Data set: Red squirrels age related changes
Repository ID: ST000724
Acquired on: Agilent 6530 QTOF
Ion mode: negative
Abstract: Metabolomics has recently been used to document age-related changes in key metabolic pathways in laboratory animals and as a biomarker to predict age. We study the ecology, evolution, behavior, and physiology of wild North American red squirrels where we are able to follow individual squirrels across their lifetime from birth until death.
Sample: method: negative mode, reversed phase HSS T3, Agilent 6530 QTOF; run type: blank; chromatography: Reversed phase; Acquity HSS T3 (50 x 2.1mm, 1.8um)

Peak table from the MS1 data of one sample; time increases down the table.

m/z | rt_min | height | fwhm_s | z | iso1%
217.088 | 15.93 | 1.3e3 | 6 | - | -
287.046 | 15.94 | 3.5e3 | 5 | 1 | 14
298.077 | 15.94 | 3.2e3 | 5 | - | -
459.180 | 15.94 | 3.1e3 | 4 | 1 | 30
359.044 | 15.94 | 2.8e3 | 6 | 1 | 22
354.961 | 15.94 | 2.2e3 | 5 | - | -
385.977 | 15.94 | 2.1e3 | 4 | - | -
325.075 | 15.94 | 2.1e3 | 5 | - | -
464.302 | 15.94 | 1.6e3 | 5 | 1 | 38
356.956 | 15.94 | 1.6e3 | 4 | - | -
549.155 | 15.94 | 1.5e3 | 4 | 1 | 42
542.105 | 15.94 | 1.5e3 | 4 | - | -
389.930 | 15.95 | 4.3e3 | 6 | - | -
391.925 | 15.95 | 3.8e3 | 6 | 1 | 20
481.173 | 15.95 | 3.7e3 | 4 | 1 | 34
365.061 | 15.95 | 3.3e3 | 5 | 1 | 25
337.142 | 15.95 | 2.9e3 | 15 | 1 | 18
284.096 | 15.96 | 3.0e3 | 4 | 1 | 16
514.284 | 15.96 | 2.2e3 | 8 | 1 | 34
355.029 | 15.96 | 1.4e3 | 4 | 1 | 30
387.976 | 15.96 | 1.3e3 | 5 | - | -
310.163 | 16.00 | 1.5e3 | 5 | - | -
215.869 | 16.01 | 1.8e3 | 6 | - | -
278.153 | 16.01 | 1.8e3 | 5 | - | -
219.846 | 16.01 | 2.0e3 | 11 | - | -
331.156 | 16.03 | 3.9e3 | 5 | 1 | 17
253.106 | 16.06 | 2.3e3 | 5 | - | -
227.129 | 16.06 | 1.7e3 | 6 | - | -
146.939 | 16.06 | 1.3e3 | 20 | - | -
437.162 | 16.08 | 3.8e3 | 12 | 1 | 27
481.203 | 16.08 | 3.7e3 | 6 | 1 | 29
257.819 | 16.09 | 3.0e3 | 139 | - | -
309.100 | 16.09 | 1.6e3 | 12 | - | -
217.865 | 16.11 | 1.3e3 | 57 | - | -
265.851 | 16.11 | 1.4e3 | 11 | - | -
269.839 | 16.14 | 1.6e3 | 42 | - | -
209.834 | 16.17 | 1.5e3 | 29 | - | -
528.263 | 16.22 | 2.6e3 | 31 | - | -
289.121 | 16.23 | 1.5e3 | 37 | - | -
411.185 | 16.24 | 1.6e3 | 11 | 1 | 23
427.215 | 16.26 | 6.2e3 | 13 | 1 | 29
505.265 | 16.26 | 2.9e3 | 5 | 1 | 22
229.144 | 16.26 | 4.4e3 | 5 | 1 | 13
165.091 | 16.30 | 2.3e3 | 5 | - | -
304.213 | 16.30 | 1.6e3 | 5 | - | -
296.180 | 16.30 | 1.4e3 | 5 | - | -
272.186 | 16.31 | 3.3e3 | 5 | 1 | 25
294.184 | 16.31 | 2.8e3 | 6 | - | -
179.069 | 16.31 | 2.6e3 | 7 | 1 | 15
435.222 | 16.37 | 1.6e3 | 4 | - | -
242.946 | 16.37 | 1.4e3 | 15 | - | -
207.930 | 16.37 | 1.4e3 | 13 | - | -
775.678 | 16.40 | 5.9e3 | 5 | 1 | 24
367.159 | 16.42 | 5.7e3 | 18 | 1 | 22
622.324 | 16.43 | 1.9e3 | 6 | 1 | 41
219.847 | 16.47 | 1.8e3 | 36 | - | -
397.204 | 16.52 | 1.8e3 | 14 | 1 | 31
429.180 | 16.52 | 1.6e3 | 5 | - | -
255.121 | 16.52 | 2.3e3 | 6 | 1 | 16
190.928 | 16.52 | 2.1e3 | 193 | - | -
251.128 | 16.53 | 3.7e3 | 5 | - | -
443.157 | 16.56 | 4.0e3 | 5 | 1 | 27
238.077 | 16.56 | 1.4e3 | 5 | - | -
253.143 | 16.58 | 2.4e3 | 6 | 1 | 24
269.837 | 16.58 | 1.4e3 | 13 | - | -
624.338 | 16.59 | 1.5e3 | 5 | 1 | 35
431.171 | 16.63 | 2.5e3 | 5 | 1 | 26
415.212 | 16.63 | 1.5e3 | 20 | 1 | 28
421.142 | 16.63 | 1.4e3 | 4 | - | -
398.936 | 16.64 | 3.9e3 | 16 | - | -
367.157 | 16.66 | 2.1e3 | 4 | - | -
399.165 | 16.69 | 2.1e3 | 5 | 1 | 18
253.137 | 16.70 | 1.7e3 | 6 | - | -
248.961 | 16.70 | 1.4e3 | 49 | - | -
371.190 | 16.71 | 5.1e3 | 15 | 1 | 24
297.125 | 16.71 | 2.6e3 | 7 | 1 | 23
253.135 | 16.71 | 1.5e3 | 3 | - | -
211.133 | 16.72 | 2.2e3 | 5 | - | -
251.126 | 16.72 | 1.5e3 | 7 | - | -
239.128 | 16.75 | 2.4e3 | 5 | - | -
263.126 | 16.77 | 2.0e3 | 4 | - | -
246.075 | 16.77 | 1.5e3 | 61 | - | -
183.139 | 16.78 | 6.9e3 | 5 | 1 | 17
225.066 | 16.78 | 1.3e3 | 17 | - | -
307.098 | 16.82 | 3.1e3 | 6 | 1 | 24
345.227 | 16.83 | 2.7e3 | 4 | 1 | 26
446.291 | 16.84 | 1.4e3 | 5 | 1 | 39
624.339 | 16.87 | 2.1e3 | 12 | 1 | 35
242.943 | 16.87 | 1.5e3 | 5 | - | -
253.141 | 16.88 | 1.3e3 | 14 | - | -
246.075 | 16.90 | 1.4e3 | 12 | - | -
495.224 | 16.94 | 2.1e3 | 5 | - | -
464.302 | 16.95 | 4.8e3 | 5 | 1 | 28
329.233 | 16.96 | 2.8e3 | 11 | 1 | 29
242.946 | 16.97 | 2.0e3 | 104 | - | -
207.931 | 16.97 | 1.5e3 | 32 | - | -
295.131 | 17.01 | 1.5e3 | 11 | - | -
511.255 | 17.02 | 1.8e3 | 5 | 1 | 28
238.079 | 17.04 | 1.4e3 | 34 | - | -
319.074 | 17.09 | 1.8e3 | 5 | - | -
327.099 | 17.10 | 4.3e3 | 6 | 1 | 30
367.159 | 17.12 | 5.7e3 | 19 | 1 | 27
239.128 | 17.12 | 2.9e3 | 5 | 1 | 18
353.233 | 17.12 | 1.4e3 | 7 | - | -
351.217 | 17.15 | 2.5e3 | 8 | - | -
221.946 | 17.22 | 2.6e3 | 406 | - | -
215.869 | 17.22 | 2.2e3 | 92 | - | -
525.271 | 17.23 | 1.4e3 | 6 | - | -
241.144 | 17.25 | 4.1e3 | 5 | 1 | 20
201.889 | 17.27 | 1.4e3 | 102 | - | -
469.226 | 17.29 | 2.5e3 | 14 | - | -
517.115 | 17.29 | 1.4e3 | 6 | - | -
505.150 | 17.30 | 2.2e3 | 16 | 1 | 36
427.134 | 17.31 | 4.1e3 | 18 | 1 | 23
351.216 | 17.32 | 2.3e3 | 5 | 1 | 24
219.847 | 17.32 | 1.9e3 | 99 | 1 | 17
640.332 | 17.32 | 1.6e3 | 6 | - | -
372.176 | 17.33 | 2.7e3 | 16 | 1 | 34
209.834 | 17.33 | 1.6e3 | 75 | - | -
370.343 | 17.33 | 1.4e3 | 6 | - | -
205.839 | 17.34 | 5.1e3 | 174 | - | -
347.186 | 17.34 | 1.7e3 | 5 | - | -
498.288 | 17.35 | 1.6e3 | 9 | - | -
427.211 | 17.36 | 2.0e3 | 16 | - | -
253.144 | 17.36 | 1.9e3 | 6 | 1 | 28
255.094 | 17.37 | 1.9e3 | 4 | - | -
269.839 | 17.42 | 1.7e3 | 53 | - | -
265.852 | 17.42 | 1.7e3 | 145 | - | -
233.862 | 17.44 | 1.4e3 | 39 | - | -
455.164 | 17.45 | 1.4e3 | 18 | - | -
622.325 | 17.46 | 2.5e3 | 5 | 1 | 45
465.194 | 17.48 | 4.0e3 | 12 | 1 | 25
246.077 | 17.49 | 1.3e3 | 8 | - | -
188.136 | 17.50 | 3.1e3 | 6 | - | -
246.075 | 17.50 | 1.5e3 | 31 | - | -
467.265 | 17.52 | 1.4e3 | 4 | - | -
227.129 | 17.54 | 2.2e3 | 4 | - | -
329.153 | 17.57 | 1.9e3 | 5 | - | -
471.242 | 17.57 | 1.9e3 | 16 | 1 | 27
265.112 | 17.57 | 1.6e3 | 4 | - | -
361.164 | 17.58 | 2.3e3 | 4 | 1 | 20
613.359 | 17.60 | 1.7e3 | 5 | 1 | 43
493.244 | 17.62 | 1.5e3 | 5 | - | -
146.938 | 17.62 | 1.4e3 | 20 | - | -
515.286 | 17.63 | 3.5e3 | 4 | 1 | 31
351.218 | 17.67 | 2.5e3 | 5 | - | -
541.337 | 17.67 | 1.8e3 | 6 | - | -
417.213 | 17.68 | 6.3e3 | 5 | 1 | 22
201.149 | 17.70 | 4.0e3 | 5 | 1 | 17
329.232 | 17.70 | 3.1e3 | 5 | 1 | 26
467.265 | 17.72 | 2.0e3 | 5 | 1 | 26
265.109 | 17.73 | 2.5e3 | 3 | - | -
227.129 | 17.74 | 4.3e3 | 5 | 1 | 11
469.228 | 17.74 | 2.5e3 | 16 | - | -
301.106 | 17.75 | 5.8e3 | 5 | 1 | 18
679.263 | 17.75 | 2.3e3 | 7 | 1 | 39
441.210 | 17.76 | 1.4e3 | 6 | - | -
151.041 | 17.76 | 1.4e3 | 5 | - | -
456.202 | 17.77 | 2.9e3 | 5 | 1 | 35
309.171 | 17.78 | 3.7e3 | 6 | 1 | 20
134.891 | 17.78 | 1.8e3 | 124 | - | -
134.864 | 17.79 | 1.8e3 | 171 | - | -
464.974 | 17.80 | 1.5e3 | 5 | - | -
423.185 | 17.81 | 2.1e3 | 11 | - | -
462.977 | 17.82 | 1.4e3 | 5 | - | -
293.176 | 17.83 | 5.5e3 | 5 | 1 | 27
265.143 | 17.84 | 4.0e3 | 5 | 1 | 20
243.160 | 17.84 | 2.3e3 | 4 | - | -
465.249 | 17.85 | 9.0e3 | 5 | 1 | 25
329.233 | 17.86 | 2.9e3 | 5 | 1 | 22
247.085 | 17.88 | 1.9e3 | 4 | - | -
134.892 | 17.90 | 1.7e3 | 8 | - | -
255.160 | 17.91 | 5.4e3 | 5 | 1 | 10
516.295 | 17.92 | 3.9e3 | 5 | 1 | 38
497.276 | 17.92 | 2.2e3 | 5 | 1 | 44
506.267 | 17.92 | 1.7e3 | 5 | - | -
233.861 | 17.93 | 1.6e3 | 20 | - | -
606.328 | 17.94 | 3.0e3 | 6 | 1 | 41
221.844 | 17.95 | 1.4e3 | 56 | - | -
302.662 | 17.95 | 1.4e3 | 6 | 2 | 47
173.927 | 17.95 | 1.3e3 | 43 | - | -
207.836 | 17.96 | 4.5e3 | 154 | - | -
271.835 | 17.96 | 1.6e3 | 97 | - | -
371.190 | 17.97 | 7.8e3 | 17 | 1 | 27
464.302 | 17.97 | 3.7e3 | 5 | - | -
217.865 | 17.98 | 1.6e3 | 96 | - | -
246.074 | 18.00 | 1.4e3 | 20 | - | -
269.840 | 18.01 | 1.5e3 | 6 | - | -
495.260 | 18.02 | 1.7e3 | 6 | - | -
253.145 | 18.03 | 4.3e3 | 5 | - | -
531.309 | 18.03 | 3.6e3 | 5 | 1 | 40
400.225 | 18.03 | 2.8e3 | 12 | - | -
513.272 | 18.07 | 2.6e3 | 6 | 1 | 41
313.120 | 18.11 | 5.7e3 | 5 | 1 | 20
425.182 | 18.12 | 7.2e3 | 6 | 1 | 22
525.343 | 18.12 | 2.1e3 | 5 | 1 | 33
243.160 | 18.14 | 3.3e3 | 5 | 1 | 16
629.357 | 18.14 | 1.4e3 | 5 | - | -
496.272 | 18.15 | 1.5e3 | 9 | - | -
629.352 | 18.15 | 1.4e3 | 6 | - | -
321.147 | 18.17 | 3.4e3 | 17 | - | -
368.897 | 18.17 | 2.2e3 | 25 | - | -
279.866 | 18.17 | 1.5e3 | 68 | - | -
309.175 | 18.18 | 1.3e3 | 7 | - | -
360.085 | 18.20 | 3.6e3 | 5 | 1 | 31
285.126 | 18.20 | 1.9e3 | 12 | - | -
455.229 | 18.22 | 5.0e3 | 5 | 1 | 31
246.074 | 18.22 | 1.5e3 | 25 | - | -
329.232 | 18.22 | 1.3e3 | 9 | - | -
245.068 | 18.23 | 1.5e3 | 10 | - | -
146.940 | 18.23 | 1.3e3 | 7 | - | -
533.239 | 18.24 | 1.7e3 | 5 | 1 | 37
267.848 | 18.24 | 1.5e3 | 59 | - | -
368.971 | 18.24 | 1.3e3 | 2 | - | -
385.238 | 18.26 | 5.1e3 | 4 | 1 | 30
366.900 | 18.27 | 2.0e3 | 22 | - | -
431.243 | 18.27 | 1.3e3 | 4 | - | -
285.127 | 18.28 | 1.9e3 | 8 | - | -
213.149 | 18.29 | 7.7e3 | 5 | 1 | 18
255.160 | 18.30 | 7.0e3 | 5 | 1 | 15
399.200 | 18.30 | 1.4e3 | 8 | - | -
247.083 | 18.31 | 2.4e3 | 136 | - | -
471.242 | 18.32 | 2.2e3 | 13 | 1 | 32
134.864 | 18.32 | 1.7e3 | 39 | - | -
371.179 | 18.32 | 1.6e3 | 12 | - | -
146.937 | 18.32 | 1.3e3 | 5 | - | -
289.122 | 18.32 | 1.3e3 | 69 | - | -
354.132 | 18.35 | 2.5e3 | 5 | - | -
412.967 | 18.36 | 3.2e3 | 13 | - | -
368.974 | 18.36 | 2.2e3 | 11 | - | -
354.134 | 18.36 | 1.9e3 | 4 | - | -
531.309 | 18.37 | 1.9e3 | 5 | 1 | 51
541.338 | 18.37 | 5.4e3 | 5 | 1 | 31
478.199 | 18.39 | 2.0e3 | 5 | 1 | 34
242.946 | 18.39 | 1.9e3 | 37 | - | -
561.231 | 18.40 | 2.5e3 | 5 | 1 | 39
380.068 | 18.40 | 1.9e3 | 5 | 1 | 22
561.235 | 18.41 | 2.2e3 | 7 | 1 | 44
164.926 | 18.41 | 2.2e3 | 173 | - | -
583.311 | 18.42 | 2.2e3 | 5 | 1 | 35
599.251 | 18.43 | 2.7e3 | 5 | 1 | 47
257.819 | 18.43 | 2.5e3 | 46 | - | -
509.244 | 18.44 | 2.0e3 | 3 | - | -
415.216 | 18.45 | 2.2e3 | 14 | - | -
265.108 | 18.46 | 2.0e3 | 5 | - | -
653.224 | 18.49 | 2.5e3 | 5 | 1 | 49
509.262 | 18.49 | 1.5e3 | 3 | - | -
632.243 | 18.50 | 8.0e3 | 5 | 1 | 28
493.244 | 18.51 | 1.9e3 | 5 | - | -
213.150 | 18.52 | 3.1e3 | 5 | 1 | 12
248.961 | 18.53 | 1.8e3 | 147 | - | -
301.119 | 18.54 | 3.3e3 | 5 | - | -
237.149 | 18.55 | 2.0e3 | 5 | - | -
319.962 | 18.55 | 1.4e3 | 5 | - | -
283.111 | 18.56 | 2.3e3 | 14 | - | -
317.965 | 18.56 | 1.5e3 | 6 | - | -
300.200 | 18.57 | 2.5e3 | 4 | - | -
435.203 | 18.58 | 5.6e3 | 5 | 1 | 31
254.623 | 18.58 | 2.1e3 | 15 | - | -
134.892 | 18.59 | 2.1e3 | 39 | - | -
333.208 | 18.59 | 1.6e3 | 17 | - | -
663.232 | 18.59 | 1.4e3 | 19 | 1 | 50
447.134 | 18.60 | 2.0e3 | 10 | 1 | 30
567.317 | 18.61 | 2.6e3 | 5 | 1 | 42
385.046 | 18.68 | 5.7e3 | 5 | 1 | 22
375.017 | 18.68 | 2.7e3 | 5 | 1 | 21
320.059 | 18.69 | 3.0e3 | 6 | - | -
270.210 | 18.69 | 1.3e3 | 3 | - | -
427.216 | 18.72 | 3.2e3 | 14 | - | -
565.302 | 18.72 | 7.0e3 | 5 | 1 | 39
419.228 | 18.74 | 1.4e3 | 6 | - | -
541.338 | 18.76 | 5.5e3 | 5 | 1 | 30
531.309 | 18.76 | 2.1e3 | 4 | 1 | 38
242.945 | 18.76 | 1.7e3 | 17 | - | -
603.225 | 18.78 | 1.5e3 | 5 | 1 | 44
448.306 | 18.79 | 4.2e3 | 6 | 1 | 29
497.276 | 18.81 | 8.0e3 | 5 | 1 | 28
351.217 | 18.81 | 2.2e3 | 8 | - | -
567.315 | 18.83 | 6.9e3 | 5 | 1 | 34
134.888 | 18.83 | 2.1e3 | 5 | - | -
389.268 | 18.83 | 1.4e3 | 4 | - | -
125.873 | 18.83 | 1.3e3 | 19 | - | -
279.158 | 18.83 | 1.3e3 | 6 | - | -
514.282 | 18.85 | 1.9e3 | 5 | - | -
347.064 | 18.87 | 2.3e3 | 6 | - | -
527.191 | 18.87 | 2.1e3 | 5 | - | -
557.237 | 18.88 | 6.1e3 | 4 | 1 | 31
223.134 | 18.88 | 5.1e3 | 5 | 1 | 18
579.219 | 18.88 | 2.9e3 | 4 | 1 | 30
367.049 | 18.88 | 1.8e3 | 5 | 1 | 35
429.961 | 18.88 | 1.6e3 | 5 | - | -
325.082 | 18.88 | 8.0e3 | 5 | 1 | 15
289.109 | 18.88 | 4.9e3 | 6 | 1 | 19
357.093 | 18.88 | 3.7e3 | 6 | 1 | 21
351.076 | 18.88 | 2.8e3 | 5 | 1 | 16
391.989 | 18.88 | 1.8e3 | 4 | - | -
246.074 | 18.88 | 1.7e3 | 83 | - | -
565.302 | 18.92 | 3.7e3 | 6 | 1 | 33
249.148 | 18.92 | 1.9e3 | 5 | - | -
393.227 | 18.95 | 1.9e3 | 4 | 1 | 28
161.030 | 18.95 | 1.7e3 | 4 | - | -
242.945 | 18.97 | 1.6e3 | 11 | - | -
331.249 | 18.98 | 2.8e3 | 5 | 1 | 22
253.083 | 18.98 | 5.2e3 | 5 | - | -
512.265 | 18.98 | 1.3e3 | 13 | - | -
465.250 | 18.99 | 4.7e3 | 5 | 1 | 33
329.234 | 19.00 | 3.2e3 | 7 | 1 | 20
289.120 | 19.00 | 1.6e3 | 9 | - | -
353.232 | 19.00 | 1.4e3 | 16 | - | -
509.274 | 19.03 | 4.1e3 | 4 | - | -
266.103 | 19.03 | 2.4e3 | 6 | - | -
489.271 | 19.03 | 1.7e3 | 5 | 1 | 37
646.320 | 19.03 | 1.7e3 | 6 | 1 | 45
334.053 | 19.05 | 1.6e3 | 5 | - | -
273.111 | 19.06 | 8.7e3 | 5 | 1 | 16
161.133 | 19.06 | 5.5e3 | 5 | 1 | 15
305.049 | 19.06 | 1.9e3 | 5 | - | -
341.097 | 19.07 | 2.7e3 | 5 | 1 | 18
335.081 | 19.07 | 2.5e3 | 5 | 1 | 16
365.966 | 19.07 | 2.4e3 | 6 | 1 | 22
263.082 | 19.07 | 2.4e3 | 5 | - | -
334.051 | 19.07 | 1.7e3 | 4 | - | -
433.236 | 19.07 | 1.4e3 | 4 | - | -
533.305 | 19.08 | 4.7e3 | 4 | 1 | 28
701.463 | 19.08 | 4.5e3 | 4 | 1 | 47
324.022 | 19.08 | 2.9e3 | 5 | - | -
609.326 | 19.08 | 1.5e3 | 5 | - | -
499.292 | 19.08 | 1.4e3 | 5 | - | -
627.285 | 19.08 | 2.6e3 | 5 | 1 | 52
522.262 | 19.11 | 3.5e3 | 5 | 1 | 35
335.222 | 19.11 | 1.7e3 | 9 | - | -
532.292 | 19.12 | 7.3e3 | 4 | - | -
393.263 | 19.12 | 1.7e3 | 6 | 1 | 33
564.229 | 19.12 | 1.5e3 | 5 | 1 | 39
929.609 | 19.12 | 1.3e3 | 3 | 1 | 57
242.948 | 19.13 | 1.7e3 | 3 | - | -
170.870 | 19.13 | 1.3e3 | 27 | - | -
511.261 | 19.13 | 2.3e3 | 18 | - | -
600.278 | 19.13 | 1.3e3 | 4 | - | -
556.325 | 19.14 | 2.9e3 | 5 | 1 | 34
333.204 | 19.14 | 1.4e3 | 11 | - | -
353.232 | 19.20 | 1.3e3 | 6 | - | -
242.947 | 19.21 | 1.6e3 | 5 | - | -
215.165 | 19.21 | 1.4e3 | 5 | - | -
387.286 | 19.22 | 1.5e3 | 5 | 1 | 28
579.278 | 19.23 | 3.2e3 | 5 | - | -
323.163 | 19.23 | 2.0e3 | 15 | - | -
567.317 | 19.25 | 7.5e3 | 5 | 1 | 39
397.207 | 19.25 | 1.8e3 | 24 | - | -
610.359 | 19.26 | 1.6e3 | 5 | 1 | 45
134.892 | 19.27 | 2.5e3 | 46 | - | -
646.321 | 19.27 | 1.5e3 | 5 | - | -
269.175 | 19.28 | 1.9e3 | 6 | 1 | 22
239.068 | 19.29 | 3.1e3 | 5 | 1 | 18
242.947 | 19.31 | 2.0e3 | 41 | - | -
371.192 | 19.33 | 1.4e3 | 21 | - | -
511.260 | 19.34 | 2.9e3 | 18 | - | -
265.853 | 19.34 | 1.7e3 | 44 | - | -
351.216 | 19.34 | 1.3e3 | 14 | - | -
257.176 | 19.35 | 7.3e3 | 5 | 1 | 18
134.864 | 19.35 | 1.6e3 | 36 | - | -
333.207 | 19.37 | 2.2e3 | 5 | 1 | 23
510.254 | 19.38 | 7.7e3 | 44 | - | -
464.302 | 19.38 | 5.9e3 | 5 | 1 | 33
335.222 | 19.38 | 3.7e3 | 8 | - | -
610.360 | 19.38 | 3.6e3 | 5 | 1 | 49
245.068 | 19.41 | 1.3e3 | 43 | - | -
219.847 | 19.42 | 1.6e3 | 81 | - | -
254.623 | 19.43 | 2.9e3 | 39 | 1 | 14
269.839 | 19.43 | 1.9e3 | 51 | - | -
512.263 | 19.43 | 1.4e3 | 28 | - | -
399.220 | 19.43 | 6.0e3 | 19 | - | -
287.223 | 19.43 | 1.9e3 | 4 | - | -
224.062 | 19.45 | 2.7e3 | 369 | - | -
280.622 | 19.47 | 1.6e3 | 31 | - | -
289.122 | 19.47 | 1.5e3 | 28 | - | -
400.224 | 19.48 | 1.5e3 | 21 | - | -
391.285 | 19.49 | 4.8e3 | 5 | 1 | 33
459.272 | 19.49 | 2.2e3 | 5 | 1 | 31
489.274 | 19.51 | 3.0e3 | 5 | 1 | 34
471.243 | 19.52 | 7.2e3 | 15 | 1 | 31
583.311 | 19.53 | 2.2e3 | 5 | 1 | 32
646.320 | 19.53 | 3.2e3 | 5 | 1 | 40
247.083 | 19.53 | 2.4e3 | 104 | - | -
134.865 | 19.53 | 1.5e3 | 7 | - | -
609.313 | 19.54 | 2.6e3 | 8 | - | -
134.892 | 19.54 | 2.4e3 | 8 | - | -
211.170 | 19.54 | 1.6e3 | 4 | - | -
427.217 | 19.54 | 1.3e3 | 10 | 1 | 43
201.889 | 19.56 | 1.6e3 | 66 | - | -
281.174 | 19.56 | 1.3e3 | 24 | - | -
528.264 | 19.57 | 7.5e3 | 65 | - | -
546.297 | 19.57 | 3.6e3 | 5 | 1 | 29
313.237 | 19.57 | 1.5e3 | 6 | - | -
641.353 | 19.58 | 2.0e3 | 5 | 1 | 55
271.835 | 19.58 | 1.6e3 | 52 | - | -
279.866 | 19.58 | 1.6e3 | 35 | - | -
233.862 | 19.59 | 2.0e3 | 52 | - | -
359.222 | 19.60 | 1.3e3 | 14 | - | -
493.243 | 19.61 | 3.8e3 | 5 | 1 | 30
